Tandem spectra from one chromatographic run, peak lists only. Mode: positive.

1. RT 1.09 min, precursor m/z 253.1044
57.0130 / 76%; 68.9861 / 24%; 81.0840 / 31%; 95.0370 / 41%; 97.0601 / 22%
98.9800 / 92%; 109.0530 / 22%; 123.0670 / 23%; 141.0900 / 79%; 150.9760 / 26%
179.1750 / 43%; 197.0871 / 100%; 225.1230 / 20%; 235.1270 / 19%

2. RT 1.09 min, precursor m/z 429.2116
73.0360 / 20%; 91.0420 / 19%; 99.0130 / 44%; 139.1000 / 10%; 140.1380 / 9%
149.0220 / 15%; 166.9670 / 20%; 185.0910 / 10%; 203.1270 / 30%; 204.0771 / 32%
205.1450 / 23%; 208.8580 / 16%; 340.9960 / 25%; 359.0430 / 100%

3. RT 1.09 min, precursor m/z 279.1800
56.9361 / 15%; 57.9241 / 5%; 87.0340 / 8%; 88.0540 / 6%; 101.1130 / 7%
148.9590 / 100%; 149.9971 / 73%; 207.1361 / 7%

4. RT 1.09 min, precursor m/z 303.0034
56.9970 / 24%; 99.0150 / 100%; 100.0871 / 47%; 109.0770 / 25%; 121.1381 / 23%
123.1231 / 15%; 146.9840 / 19%; 175.2120 / 17%; 212.9151 / 16%; 214.0901 / 33%
214.9520 / 20%; 231.0011 / 20%; 256.9700 / 26%; 285.1810 / 27%

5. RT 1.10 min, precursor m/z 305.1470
57.0090 / 19%; 58.9640 / 8%; 70.9701 / 12%; 88.8920 / 10%; 95.0650 / 8%
112.1211 / 20%; 123.0950 / 16%; 131.0451 / 9%; 135.0880 / 11%; 151.0090 / 9%
163.9521 / 100%; 175.1230 / 12%; 259.2361 / 16%; 287.0430 / 14%

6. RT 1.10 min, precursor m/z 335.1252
68.8931 / 5%; 81.0551 / 5%; 84.9960 / 25%; 120.9601 / 16%; 135.0781 / 8%
135.8661 / 7%; 148.9610 / 100%; 197.0391 / 7%; 209.1391 / 5%; 217.0511 / 6%
231.1081 / 5%; 245.0420 / 5%; 274.9650 / 7%; 317.2090 / 10%

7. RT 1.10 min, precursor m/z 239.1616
56.9520 / 20%; 58.9651 / 11%; 73.0760 / 42%; 81.0270 / 14%; 88.9980 / 28%
91.0001 / 63%; 95.0370 / 21%; 97.0610 / 14%; 104.9850 / 38%; 119.1460 / 12%
123.0080 / 21%; 148.9930 / 10%; 164.9790 / 11%; 221.1040 / 100%

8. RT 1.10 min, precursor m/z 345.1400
127.1710 / 11%; 161.0800 / 8%; 187.0481 / 9%; 190.8910 / 7%; 202.8760 / 7%
203.9710 / 14%; 214.7880 / 7%; 222.0910 / 100%; 229.0461 / 9%; 231.2450 / 7%
254.9220 / 15%; 316.7940 / 8%; 326.9781 / 8%; 328.0620 / 7%

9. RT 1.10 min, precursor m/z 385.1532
73.0530 / 21%; 90.9690 / 17%; 148.9530 / 28%; 167.0611 / 24%; 223.0411 / 50%
225.0390 / 74%; 225.8180 / 21%; 226.9860 / 100%; 239.0510 / 45%; 240.1190 / 25%
241.0650 / 58%; 296.9720 / 25%; 299.1860 / 19%; 300.9570 / 26%

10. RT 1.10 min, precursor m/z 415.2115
70.9570 / 10%; 72.9991 / 20%; 90.9310 / 16%; 92.0870 / 7%; 101.0750 / 7%
111.0430 / 9%; 119.0780 / 100%; 120.1440 / 81%; 129.0000 / 16%; 147.0140 / 7%
345.0800 / 7%; 345.7910 / 26%; 346.1580 / 12%; 398.1400 / 6%

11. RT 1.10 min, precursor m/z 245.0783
54.9980 / 47%; 56.9861 / 14%; 83.0070 / 46%; 84.0130 / 21%; 86.0970 / 27%
99.0571 / 51%; 145.0681 / 53%; 160.9590 / 66%; 162.9621 / 100%; 178.8260 / 14%
203.9080 / 37%; 217.0230 / 45%; 219.1050 / 21%; 222.0530 / 57%

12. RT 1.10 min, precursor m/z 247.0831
54.9340 / 34%; 57.0351 / 57%; 69.0190 / 55%; 95.0560 / 34%; 100.0971 / 38%
109.0670 / 32%; 115.0210 / 62%; 119.0711 / 40%; 133.1141 / 32%; 145.1570 / 38%
177.0270 / 54%; 219.0061 / 47%; 224.0341 / 100%; 229.1400 / 39%

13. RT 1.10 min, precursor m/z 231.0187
69.0461 / 26%; 84.9780 / 29%; 94.9751 / 40%; 109.0150 / 31%; 118.9851 / 27%
121.0480 / 42%; 135.1770 / 25%; 141.1320 / 27%; 147.0740 / 47%; 156.9981 / 30%
171.1501 / 33%; 173.0540 / 25%; 175.1261 / 45%; 213.1651 / 100%

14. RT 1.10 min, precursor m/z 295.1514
56.9991 / 5%; 73.0191 / 22%; 91.1050 / 24%; 224.9760 / 100%; 227.0331 / 17%

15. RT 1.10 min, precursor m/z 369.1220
73.0930 / 54%; 74.0590 / 21%; 91.0240 / 56%; 101.0120 / 33%; 111.0920 / 49%
112.0670 / 21%; 129.0370 / 69%; 129.9731 / 22%; 146.9830 / 18%; 148.0360 / 19%
285.0140 / 28%; 285.9410 / 100%; 301.9590 / 15%; 356.0291 / 40%

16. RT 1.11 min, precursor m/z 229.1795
54.9341 / 14%; 57.0310 / 7%; 68.9800 / 22%; 83.0050 / 5%; 84.9990 / 5%
88.0930 / 10%; 95.0321 / 6%; 100.0591 / 100%; 105.0700 / 7%; 108.0321 / 39%
109.1230 / 7%; 113.9871 / 11%; 115.0920 / 12%; 150.9571 / 8%

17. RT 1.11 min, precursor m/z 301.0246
68.9690 / 24%; 88.0401 / 14%; 99.0750 / 21%; 109.1050 / 19%; 113.0040 / 26%
147.1131 / 14%; 173.0671 / 19%; 211.1241 / 14%; 215.0211 / 26%; 240.9891 / 16%
241.9530 / 100%; 255.0240 / 39%; 259.8930 / 14%; 283.0360 / 23%

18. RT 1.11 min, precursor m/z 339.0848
56.9031 / 100%; 69.0730 / 41%; 70.9380 / 36%; 72.9660 / 51%; 83.0291 / 39%
84.9730 / 47%; 111.0450 / 43%; 143.1290 / 31%; 152.8410 / 40%; 191.2001 / 31%
215.1680 / 33%; 244.9640 / 48%; 292.8321 / 39%; 321.2560 / 75%

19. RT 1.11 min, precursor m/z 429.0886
56.9111 / 13%; 71.0081 / 17%; 111.1040 / 4%; 121.0400 / 10%; 122.1521 / 5%
139.0811 / 27%; 140.0960 / 15%; 185.1190 / 26%; 186.0830 / 14%; 203.1470 / 100%
204.1371 / 48%

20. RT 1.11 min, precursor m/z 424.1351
71.0551 / 29%; 98.9520 / 100%; 99.9710 / 46%; 139.1291 / 21%; 163.0600 / 10%
170.1611 / 11%; 182.8200 / 15%; 202.8070 / 14%; 227.1331 / 20%; 228.7791 / 12%
263.1300 / 10%; 305.8140 / 19%; 319.2800 / 15%; 358.2110 / 12%

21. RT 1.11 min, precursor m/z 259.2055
55.0170 / 50%; 56.9920 / 38%; 85.9170 / 42%; 99.0680 / 38%; 101.0140 / 42%
111.0361 / 45%; 129.0160 / 90%; 158.9700 / 100%; 167.0070 / 27%; 175.2090 / 32%
213.0330 / 72%; 215.0860 / 93%; 217.1270 / 40%; 241.0830 / 34%

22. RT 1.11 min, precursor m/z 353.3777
56.9520 / 65%; 59.0900 / 23%; 68.9610 / 41%; 85.0150 / 31%; 94.9651 / 42%
97.0090 / 26%; 99.1300 / 100%; 99.9861 / 55%; 100.9710 / 18%; 137.1310 / 22%
230.2780 / 13%; 230.8300 / 15%; 303.7140 / 16%; 335.1160 / 26%

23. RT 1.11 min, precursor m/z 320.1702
86.0261 / 14%; 99.1001 / 100%; 101.0410 / 11%; 109.0231 / 10%; 120.9531 / 12%
143.1491 / 14%; 197.0991 / 10%; 199.1410 / 11%; 258.0981 / 10%; 263.9450 / 9%
273.7810 / 10%; 275.0100 / 10%; 284.2701 / 33%; 302.0921 / 11%

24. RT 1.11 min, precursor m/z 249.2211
56.9261 / 45%; 58.9450 / 43%; 86.0250 / 22%; 95.0830 / 22%; 109.1380 / 23%
118.0551 / 51%; 132.9971 / 22%; 136.9580 / 26%; 146.9380 / 21%; 160.0240 / 22%
161.0440 / 100%; 193.0531 / 99%; 203.1870 / 18%; 231.0211 / 21%

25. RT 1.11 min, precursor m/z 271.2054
56.9240 / 67%; 71.0220 / 33%; 88.0220 / 85%; 95.0560 / 28%; 98.9931 / 29%
100.0790 / 27%; 111.1141 / 24%; 121.0841 / 25%; 130.0370 / 43%; 142.1051 / 100%
147.1591 / 25%; 189.1280 / 26%; 229.0450 / 42%; 253.1171 / 35%

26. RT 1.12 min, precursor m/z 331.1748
54.9060 / 6%; 56.9010 / 4%; 72.8910 / 4%; 81.1110 / 6%; 99.0031 / 100%
107.9701 / 12%; 111.0060 / 3%; 117.0020 / 6%; 148.9420 / 4%; 225.1121 / 4%
228.9420 / 11%; 271.1250 / 13%

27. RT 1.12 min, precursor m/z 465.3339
57.0340 / 24%; 91.0850 / 29%; 111.0670 / 21%; 342.9020 / 21%; 344.0571 / 21%
355.2530 / 21%; 359.9080 / 37%; 360.9810 / 30%; 361.4300 / 50%; 361.9801 / 100%
362.3670 / 24%; 431.8870 / 29%; 432.2371 / 80%; 447.9171 / 32%

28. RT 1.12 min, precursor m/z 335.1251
89.0670 / 32%; 143.8680 / 19%; 148.9870 / 100%; 150.9410 / 21%; 162.9411 / 33%
172.2200 / 25%; 194.9620 / 24%; 235.8890 / 27%; 247.7990 / 23%; 265.1181 / 20%
280.0341 / 23%; 294.1790 / 21%; 301.2951 / 23%; 318.2350 / 21%

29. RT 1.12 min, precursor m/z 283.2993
54.9681 / 10%; 88.0950 / 38%; 142.0880 / 100%

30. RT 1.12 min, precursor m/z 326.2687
59.0140 / 100%; 71.1031 / 25%; 84.9610 / 18%; 86.1160 / 13%; 88.1030 / 22%
89.0710 / 19%; 95.0450 / 12%; 115.0190 / 9%; 117.0260 / 13%; 121.1280 / 25%
175.0550 / 12%; 183.0491 / 26%; 308.2770 / 11%; 309.0200 / 12%

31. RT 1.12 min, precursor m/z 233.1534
57.0270 / 100%; 58.8980 / 48%; 68.9430 / 24%; 95.0750 / 40%; 99.0451 / 22%
105.1140 / 29%; 120.9590 / 20%; 145.1400 / 45%; 159.0581 / 27%; 171.0351 / 21%
173.0210 / 21%; 177.0501 / 39%; 197.2521 / 22%; 215.1670 / 47%

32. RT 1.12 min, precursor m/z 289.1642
56.8920 / 9%; 69.0090 / 15%; 70.9791 / 10%; 81.0600 / 9%; 85.0510 / 8%
95.0371 / 10%; 97.0261 / 7%; 99.0060 / 100%; 121.1160 / 16%; 147.9190 / 21%
231.2281 / 11%; 243.2260 / 11%; 245.0110 / 7%; 271.1100 / 26%

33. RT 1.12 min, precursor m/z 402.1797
57.0740 / 46%; 71.0780 / 51%; 85.1081 / 29%; 148.9410 / 100%; 222.1141 / 25%
224.9671 / 25%; 226.1041 / 58%; 227.0090 / 80%; 228.0530 / 55%; 241.1461 / 49%
242.0100 / 85%; 250.8750 / 28%; 297.0851 / 25%; 298.2160 / 39%

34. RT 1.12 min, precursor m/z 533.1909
91.0610 / 27%; 149.0191 / 40%; 167.0190 / 73%; 220.9621 / 54%; 222.1310 / 59%
225.1320 / 100%; 225.8540 / 60%; 239.0460 / 96%; 239.9210 / 67%; 240.2660 / 68%
296.1890 / 34%; 299.0441 / 42%; 300.0270 / 44%; 370.1100 / 35%

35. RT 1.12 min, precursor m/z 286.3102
56.9190 / 64%; 71.0050 / 60%; 99.0001 / 36%; 143.0640 / 49%; 144.1220 / 42%
145.0890 / 41%; 153.1541 / 37%; 160.8730 / 31%; 162.9540 / 100%; 201.0551 / 30%
219.0710 / 91%; 245.1601 / 66%; 251.2000 / 40%; 254.0940 / 26%

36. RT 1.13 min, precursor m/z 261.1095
56.9180 / 31%; 71.0481 / 21%; 80.9940 / 37%; 109.1201 / 45%; 114.0080 / 19%
121.0371 / 22%; 136.9440 / 19%; 149.0070 / 39%; 158.9281 / 37%; 159.9600 / 59%
173.0711 / 20%; 219.0480 / 100%; 243.0620 / 22%; 243.9801 / 20%

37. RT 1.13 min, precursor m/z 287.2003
69.0331 / 33%; 70.9421 / 10%; 73.0010 / 11%; 95.0941 / 9%; 99.0421 / 100%
111.0310 / 21%; 112.9450 / 10%; 117.1410 / 12%; 124.9930 / 10%; 148.9840 / 14%
161.9450 / 22%; 173.1821 / 10%; 217.1720 / 12%; 269.1850 / 15%

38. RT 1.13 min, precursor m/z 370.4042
56.9520 / 9%; 90.9990 / 7%; 111.1480 / 6%; 149.0530 / 51%; 150.0350 / 43%
167.0551 / 69%; 167.9740 / 46%; 280.9080 / 11%; 282.0021 / 13%; 298.0421 / 7%
298.7130 / 11%; 299.0410 / 9%; 300.0360 / 100%; 328.1570 / 16%

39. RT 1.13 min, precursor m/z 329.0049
91.0301 / 100%; 99.0170 / 43%; 123.0611 / 7%; 136.9620 / 7%; 148.9840 / 59%
201.2131 / 8%; 220.9640 / 8%; 223.0540 / 19%; 227.9860 / 8%; 238.9810 / 10%
241.1001 / 22%; 248.8671 / 7%; 267.1230 / 8%; 313.0070 / 6%

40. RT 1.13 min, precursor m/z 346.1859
70.9660 / 13%; 87.0640 / 16%; 98.8990 / 82%; 108.0150 / 100%; 109.1410 / 16%
120.9940 / 15%; 176.9670 / 13%; 213.1450 / 17%; 222.0630 / 25%; 223.1481 / 12%
286.3530 / 15%; 311.6740 / 13%; 317.9750 / 29%; 328.1641 / 18%

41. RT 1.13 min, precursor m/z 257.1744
54.9200 / 25%; 57.0320 / 41%; 68.9620 / 20%; 71.0971 / 22%; 85.0240 / 13%
89.0701 / 17%; 97.1320 / 20%; 98.9670 / 21%; 108.0231 / 100%; 109.1251 / 17%
122.0860 / 25%; 135.9950 / 46%; 141.9570 / 33%; 239.2241 / 18%

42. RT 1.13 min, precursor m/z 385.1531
56.9310 / 12%; 71.0401 / 18%; 91.0570 / 16%; 101.0750 / 28%; 110.9270 / 49%
128.9740 / 100%; 146.9150 / 47%; 148.9460 / 10%; 226.1300 / 11%; 227.0450 / 27%
228.0461 / 22%; 241.0040 / 10%; 301.9481 / 10%; 355.0110 / 31%

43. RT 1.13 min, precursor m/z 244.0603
54.9571 / 69%; 73.0020 / 18%; 83.0571 / 100%; 85.0250 / 11%; 112.0291 / 10%
116.9731 / 6%; 130.0381 / 7%; 131.9411 / 8%; 157.9030 / 6%; 160.0150 / 26%
169.9281 / 6%; 180.0280 / 6%; 215.8690 / 18%; 225.9481 / 6%

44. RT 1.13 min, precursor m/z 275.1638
56.9360 / 100%; 69.0430 / 31%; 71.0991 / 34%; 92.9830 / 34%; 95.1130 / 34%
104.9660 / 32%; 123.0291 / 45%; 145.0611 / 39%; 156.9791 / 39%; 158.9211 / 42%
164.9490 / 31%; 215.0740 / 47%; 228.7830 / 33%; 257.0610 / 62%

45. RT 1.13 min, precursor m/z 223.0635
57.0370 / 13%; 72.9480 / 26%; 90.9710 / 16%; 91.9350 / 16%; 93.1000 / 48%
100.0260 / 26%; 148.1141 / 15%; 149.0860 / 65%; 150.0160 / 100%; 168.0211 / 25%
178.0800 / 25%; 192.0241 / 15%; 205.9541 / 21%; 209.9970 / 21%

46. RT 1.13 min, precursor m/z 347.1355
85.0860 / 59%; 108.0240 / 100%; 109.0611 / 56%; 120.9420 / 39%; 134.9700 / 47%
137.0391 / 66%; 224.1060 / 85%; 251.1470 / 38%; 287.0300 / 55%; 290.8540 / 35%
303.2540 / 39%; 329.0340 / 36%; 329.3741 / 36%; 330.1660 / 43%

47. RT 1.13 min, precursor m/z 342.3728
54.9710 / 30%; 56.9540 / 100%; 71.0480 / 46%; 72.9420 / 35%; 82.9680 / 40%
85.0790 / 48%; 86.1191 / 30%; 88.1190 / 20%; 90.9861 / 28%; 97.0861 / 19%
99.1010 / 100%; 100.0200 / 47%; 111.1061 / 18%; 326.0131 / 25%

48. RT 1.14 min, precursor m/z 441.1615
99.0561 / 100%; 315.0730 / 5%; 352.0920 / 36%; 370.8960 / 3%; 386.8030 / 3%

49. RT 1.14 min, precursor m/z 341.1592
54.9400 / 12%; 72.8911 / 70%; 81.0640 / 4%; 85.0631 / 4%; 90.9871 / 74%
99.0560 / 100%; 285.1111 / 3%; 323.1430 / 5%; 325.0100 / 28%

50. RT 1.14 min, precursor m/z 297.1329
55.0150 / 35%; 56.9470 / 19%; 73.0001 / 23%; 81.0860 / 15%; 83.0211 / 11%
85.0520 / 8%; 91.1000 / 29%; 92.9861 / 9%; 225.0450 / 35%; 225.9850 / 17%
227.0461 / 100%; 229.1110 / 14%; 280.9780 / 16%; 282.9800 / 18%

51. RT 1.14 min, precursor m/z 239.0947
72.9710 / 56%; 80.8940 / 35%; 85.9990 / 16%; 89.0021 / 39%; 90.9650 / 45%
103.0631 / 25%; 106.1320 / 32%; 121.0060 / 17%; 158.1460 / 52%; 179.0711 / 22%
184.0480 / 20%; 195.1170 / 27%; 198.0930 / 18%; 221.9850 / 100%

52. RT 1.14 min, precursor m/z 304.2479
54.9341 / 7%; 69.0460 / 37%; 99.0670 / 13%; 111.1470 / 100%; 113.0430 / 18%
172.9960 / 4%; 198.0771 / 3%; 199.1431 / 6%; 215.2130 / 7%; 285.9590 / 3%

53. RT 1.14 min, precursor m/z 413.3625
60.8991 / 20%; 71.0380 / 75%; 80.9760 / 31%; 85.1191 / 64%; 101.0950 / 39%
111.0831 / 41%; 129.0390 / 36%; 147.0600 / 33%; 171.1260 / 23%; 189.0900 / 22%
254.9751 / 22%; 301.0420 / 100%; 326.0880 / 22%; 339.0641 / 21%

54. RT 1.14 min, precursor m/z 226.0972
54.9061 / 100%; 56.9181 / 4%; 68.9420 / 4%; 73.0240 / 18%; 83.0400 / 49%
121.1060 / 4%; 209.1100 / 8%

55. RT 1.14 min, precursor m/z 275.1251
56.9100 / 25%; 80.9850 / 12%; 104.9660 / 12%; 133.0890 / 11%; 136.9580 / 12%
144.9721 / 15%; 147.0820 / 12%; 149.1640 / 30%; 199.1131 / 18%; 201.2400 / 17%
215.0251 / 20%; 247.1600 / 12%; 257.2230 / 12%; 275.1290 / 100%

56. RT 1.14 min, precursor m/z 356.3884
70.9801 / 17%; 72.9690 / 61%; 73.9720 / 13%; 85.0670 / 20%; 87.0161 / 9%
91.0430 / 65%; 92.0040 / 35%; 111.1490 / 12%; 161.1570 / 21%; 249.0620 / 27%
269.8140 / 9%; 284.9420 / 45%; 285.9250 / 100%; 319.9450 / 10%

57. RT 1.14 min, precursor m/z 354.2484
57.0500 / 39%; 58.9230 / 69%; 72.0261 / 17%; 82.9351 / 15%; 87.0270 / 100%
87.9671 / 23%; 99.0580 / 24%; 100.9881 / 27%; 103.0540 / 58%; 113.0770 / 16%
141.9530 / 20%; 145.0561 / 15%; 326.1891 / 19%; 336.1200 / 19%

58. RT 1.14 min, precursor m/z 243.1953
56.9410 / 44%; 69.0070 / 42%; 97.1321 / 37%; 105.0340 / 43%; 113.0061 / 100%
123.0591 / 39%; 126.8771 / 34%; 137.0640 / 33%; 145.0721 / 42%; 155.0400 / 41%
160.9391 / 35%; 186.9891 / 32%; 197.2370 / 34%; 226.0610 / 34%

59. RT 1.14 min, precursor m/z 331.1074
54.9381 / 6%; 72.9330 / 11%; 91.0550 / 10%; 92.0051 / 7%; 99.0320 / 100%
108.0581 / 39%; 108.9730 / 4%; 117.1320 / 6%; 149.1540 / 5%; 214.9901 / 9%
228.9600 / 7%; 237.9711 / 5%; 259.1460 / 4%; 313.1641 / 5%

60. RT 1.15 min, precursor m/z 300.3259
55.0171 / 30%; 57.0640 / 100%; 71.0660 / 33%; 83.0840 / 34%; 85.0590 / 45%
88.9811 / 30%; 97.0320 / 56%; 111.0331 / 41%; 121.0130 / 26%; 153.0290 / 27%
176.9210 / 27%; 264.9720 / 30%; 282.0251 / 40%; 283.3300 / 22%

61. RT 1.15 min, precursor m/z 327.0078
56.9440 / 7%; 73.0100 / 7%; 80.9560 / 3%; 91.0910 / 9%; 98.9920 / 22%
154.0011 / 4%; 221.0621 / 71%; 225.0190 / 26%; 226.9220 / 4%; 233.9220 / 6%
239.0370 / 100%; 275.2040 / 3%

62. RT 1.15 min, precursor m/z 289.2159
56.9810 / 45%; 81.0850 / 23%; 96.9951 / 32%; 99.0730 / 100%; 109.1281 / 27%
121.0550 / 27%; 123.0890 / 20%; 125.0140 / 21%; 200.9840 / 31%; 229.0920 / 41%
230.9411 / 20%; 243.0860 / 30%; 271.2860 / 79%; 289.2180 / 92%

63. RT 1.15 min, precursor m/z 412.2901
54.9701 / 40%; 56.9140 / 56%; 58.9500 / 43%; 87.0010 / 69%; 97.1311 / 34%
100.0181 / 100%; 187.0220 / 29%; 210.2451 / 67%; 227.1240 / 24%; 255.9931 / 55%
327.0240 / 31%; 328.0680 / 28%; 339.1421 / 27%; 394.0951 / 76%

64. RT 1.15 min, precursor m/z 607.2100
149.0310 / 36%; 166.9850 / 23%; 221.1090 / 52%; 222.0700 / 27%; 224.9490 / 53%
225.8160 / 28%; 239.0791 / 95%; 239.9820 / 100%; 299.1330 / 18%; 312.7561 / 18%
354.9321 / 22%; 369.9410 / 34%; 449.4110 / 21%; 590.2660 / 16%

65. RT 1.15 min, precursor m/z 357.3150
56.9320 / 20%; 72.9970 / 94%; 73.9561 / 9%; 84.9471 / 11%; 90.9830 / 53%
92.0160 / 11%; 92.9701 / 24%; 211.2610 / 10%; 283.1730 / 15%; 284.9671 / 10%
285.9001 / 11%; 287.0850 / 100%; 325.1900 / 12%; 339.1571 / 38%

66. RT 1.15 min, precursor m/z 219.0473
56.9991 / 4%; 73.0370 / 100%; 74.9901 / 5%; 91.0400 / 100%; 95.1151 / 15%
105.0670 / 6%; 121.0960 / 3%; 123.1520 / 3%; 137.0360 / 6%; 142.9920 / 5%
161.1510 / 5%; 164.9920 / 3%; 179.2120 / 3%

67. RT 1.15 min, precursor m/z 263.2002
81.0511 / 77%; 95.1000 / 80%; 109.0590 / 90%; 121.0660 / 55%; 123.0480 / 100%
133.1031 / 75%; 145.0150 / 64%; 149.0721 / 69%; 160.9830 / 63%; 163.1100 / 79%
165.1601 / 67%; 175.1100 / 63%; 217.9590 / 76%; 219.0620 / 68%

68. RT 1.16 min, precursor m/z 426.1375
82.0201 / 4%; 99.1200 / 8%; 101.0781 / 18%; 182.1460 / 5%; 209.8890 / 4%
210.2110 / 14%; 228.9881 / 100%; 253.0291 / 4%; 266.2630 / 4%; 268.3160 / 4%
270.9670 / 66%; 285.2631 / 4%; 349.1660 / 21%; 397.7980 / 4%

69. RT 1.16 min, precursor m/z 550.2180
149.0510 / 50%; 221.1920 / 54%; 222.0891 / 94%; 223.0451 / 58%; 224.1290 / 60%
224.9520 / 50%; 226.0100 / 61%; 239.1461 / 96%; 240.0860 / 86%; 240.9290 / 100%
296.9691 / 69%; 300.1380 / 60%; 301.0531 / 64%; 372.0180 / 49%

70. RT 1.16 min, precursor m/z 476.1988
72.9141 / 27%; 150.0450 / 31%; 167.0320 / 29%; 222.0960 / 30%; 227.0900 / 40%
228.0180 / 42%; 239.0810 / 47%; 240.0700 / 41%; 241.0650 / 39%; 296.9501 / 34%
298.1021 / 48%; 301.0040 / 62%; 302.0230 / 51%; 372.0740 / 100%

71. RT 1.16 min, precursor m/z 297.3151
56.9620 / 28%; 69.0010 / 14%; 71.0920 / 16%; 73.0050 / 29%; 75.0160 / 16%
81.0950 / 23%; 85.0200 / 12%; 91.1190 / 24%; 97.0431 / 15%; 111.0810 / 12%
225.0441 / 35%; 226.0070 / 24%; 227.0560 / 100%; 283.0981 / 19%

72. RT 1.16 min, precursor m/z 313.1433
55.9480 / 24%; 56.9680 / 27%; 71.0340 / 34%; 81.0401 / 58%; 90.9950 / 86%
92.0150 / 64%; 121.1370 / 54%; 139.0350 / 98%; 149.0300 / 65%; 150.9680 / 22%
185.1420 / 28%; 203.1420 / 75%; 225.0251 / 36%; 226.0540 / 100%

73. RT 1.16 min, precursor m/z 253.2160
54.9470 / 32%; 56.9530 / 79%; 68.9930 / 33%; 81.0690 / 26%; 95.0381 / 23%
99.0381 / 99%; 107.0690 / 22%; 109.0811 / 27%; 123.1270 / 43%; 136.9570 / 22%
141.0640 / 94%; 179.1001 / 26%; 197.1091 / 100%; 229.0440 / 51%

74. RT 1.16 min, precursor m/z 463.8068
73.0520 / 9%; 148.9881 / 11%; 210.1251 / 6%; 223.0090 / 13%; 225.9910 / 5%
226.9450 / 5%; 342.0891 / 5%; 342.8870 / 14%; 359.0930 / 10%; 360.0490 / 14%
360.9810 / 100%; 408.1311 / 6%; 425.9940 / 8%; 431.1220 / 46%

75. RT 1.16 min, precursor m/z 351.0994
58.9410 / 9%; 81.0301 / 9%; 95.1110 / 12%; 98.9300 / 8%; 101.0540 / 100%
123.0951 / 26%; 146.9740 / 16%; 150.8240 / 9%; 171.1390 / 7%; 179.0750 / 7%
228.0930 / 78%; 230.8860 / 30%; 293.2050 / 13%; 333.0780 / 10%

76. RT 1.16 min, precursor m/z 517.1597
72.9650 / 6%; 220.8120 / 8%; 221.1160 / 60%; 224.9670 / 75%; 226.9251 / 7%
238.9780 / 100%; 245.2141 / 7%; 284.6890 / 11%; 292.2000 / 11%; 294.8210 / 8%
295.1700 / 19%; 355.1550 / 14%; 358.9460 / 8%; 457.4340 / 10%

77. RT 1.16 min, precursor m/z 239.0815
57.0391 / 29%; 68.9030 / 12%; 73.0220 / 26%; 83.1090 / 11%; 91.0530 / 82%
95.1280 / 16%; 97.0031 / 11%; 104.9590 / 31%; 109.0950 / 16%; 119.0840 / 11%
123.0721 / 22%; 133.1340 / 15%; 163.0691 / 13%; 221.1120 / 100%

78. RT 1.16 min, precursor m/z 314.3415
54.9371 / 51%; 57.0000 / 5%; 79.0230 / 3%; 81.1020 / 32%; 90.9721 / 100%
91.9870 / 60%; 99.0970 / 8%; 148.9581 / 40%; 149.9301 / 32%; 153.0410 / 4%
225.1051 / 71%; 226.1010 / 4%

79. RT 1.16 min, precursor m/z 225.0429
54.9170 / 100%; 56.9831 / 4%; 68.9871 / 3%; 73.0471 / 18%; 83.0841 / 48%
121.0970 / 4%; 123.1010 / 3%; 209.1340 / 7%

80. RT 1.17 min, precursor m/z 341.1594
57.0361 / 13%; 73.0410 / 35%; 75.0050 / 17%; 91.0510 / 39%; 91.9661 / 11%
92.9181 / 11%; 95.0040 / 17%; 104.9560 / 47%; 123.0770 / 16%; 163.0150 / 100%
201.9711 / 8%; 219.9910 / 17%; 325.1080 / 18%; 327.1280 / 21%

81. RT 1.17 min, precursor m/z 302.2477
54.9130 / 8%; 56.9860 / 6%; 70.9920 / 5%; 83.0660 / 7%; 95.0720 / 4%
99.0461 / 100%; 102.0181 / 7%; 105.0520 / 4%; 141.0190 / 15%; 163.0650 / 9%
202.0010 / 5%; 213.0710 / 21%; 249.1830 / 5%; 267.0981 / 4%

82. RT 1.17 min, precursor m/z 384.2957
56.8941 / 21%; 58.9700 / 100%; 71.0630 / 8%; 111.0450 / 32%; 117.0840 / 26%
143.0150 / 17%; 166.1360 / 13%; 219.1621 / 14%; 239.0080 / 8%; 263.0600 / 23%
284.9840 / 11%; 331.1741 / 13%; 348.9440 / 8%; 366.3270 / 10%

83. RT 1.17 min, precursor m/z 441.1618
58.9590 / 46%; 99.0271 / 100%; 100.0880 / 21%; 117.0811 / 12%; 201.0780 / 15%
202.1110 / 23%; 285.1790 / 12%; 290.7560 / 14%; 298.1560 / 11%; 353.1230 / 46%
353.7761 / 14%; 356.1911 / 23%; 388.1340 / 13%; 424.1530 / 18%

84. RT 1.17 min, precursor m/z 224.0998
59.0040 / 25%; 73.0031 / 41%; 75.0111 / 11%; 90.9560 / 24%; 93.0170 / 10%
100.0410 / 15%; 104.9831 / 13%; 145.8661 / 10%; 148.9920 / 47%; 150.0040 / 100%
156.1121 / 13%; 157.0190 / 12%; 167.9321 / 24%; 196.0761 / 10%

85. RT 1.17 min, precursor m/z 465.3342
72.0240 / 26%; 93.0590 / 26%; 95.0940 / 31%; 135.0230 / 51%; 166.9300 / 20%
222.7810 / 29%; 223.1771 / 46%; 361.0810 / 55%; 361.9491 / 38%; 362.9071 / 100%
393.1060 / 28%; 426.8500 / 17%; 431.0370 / 31%; 433.0150 / 49%

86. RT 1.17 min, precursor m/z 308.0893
58.9271 / 45%; 68.9391 / 12%; 72.9231 / 11%; 83.0031 / 12%; 91.0450 / 10%
101.0830 / 100%; 114.8750 / 10%; 120.8911 / 36%; 121.9700 / 28%; 151.0990 / 10%
188.2160 / 12%; 248.7860 / 10%; 249.1660 / 24%; 291.0171 / 21%

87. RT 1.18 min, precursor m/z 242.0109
57.0351 / 25%; 69.0241 / 18%; 83.0640 / 26%; 86.0730 / 100%; 88.0211 / 19%
105.0760 / 24%; 114.0600 / 26%; 124.0930 / 17%; 126.0640 / 87%; 157.9590 / 100%
159.9561 / 49%; 175.8901 / 32%; 186.0540 / 25%; 215.9571 / 83%

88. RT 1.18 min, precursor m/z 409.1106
56.9680 / 13%; 70.9670 / 8%; 87.0400 / 5%; 90.9520 / 5%; 114.8631 / 5%
123.0581 / 9%; 177.1740 / 6%; 220.9901 / 6%; 229.0090 / 100%; 270.9940 / 79%
311.9751 / 5%; 349.0381 / 5%; 363.0861 / 14%; 391.0251 / 11%

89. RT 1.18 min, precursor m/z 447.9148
72.9880 / 32%; 91.0161 / 23%; 98.9991 / 100%; 209.0820 / 43%; 210.8701 / 68%
318.8440 / 31%; 320.9060 / 53%; 327.8721 / 17%; 347.2570 / 15%; 359.9720 / 79%
360.8191 / 40%; 361.9180 / 67%; 404.1701 / 20%; 413.2060 / 17%

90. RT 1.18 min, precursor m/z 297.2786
54.9440 / 38%; 56.9870 / 21%; 69.0630 / 13%; 71.0880 / 8%; 73.0310 / 26%
81.0280 / 17%; 83.0670 / 12%; 91.0350 / 24%; 97.0350 / 11%; 225.0060 / 37%
227.0880 / 100%; 228.9520 / 15%; 280.9950 / 12%; 282.8540 / 13%

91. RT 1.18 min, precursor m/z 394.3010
56.9140 / 50%; 84.9670 / 46%; 97.0051 / 40%; 120.1230 / 43%; 141.9770 / 59%
149.9160 / 92%; 151.0151 / 100%; 155.0481 / 39%; 166.1030 / 52%; 169.9591 / 65%
216.8231 / 48%; 235.2191 / 50%; 252.9550 / 61%; 358.9701 / 46%

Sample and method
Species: Homo sapiens
Acquired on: Orbitrap Eclipse
Material: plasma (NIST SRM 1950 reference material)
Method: MS/MS in quadrupole linear ion trap
Dataset: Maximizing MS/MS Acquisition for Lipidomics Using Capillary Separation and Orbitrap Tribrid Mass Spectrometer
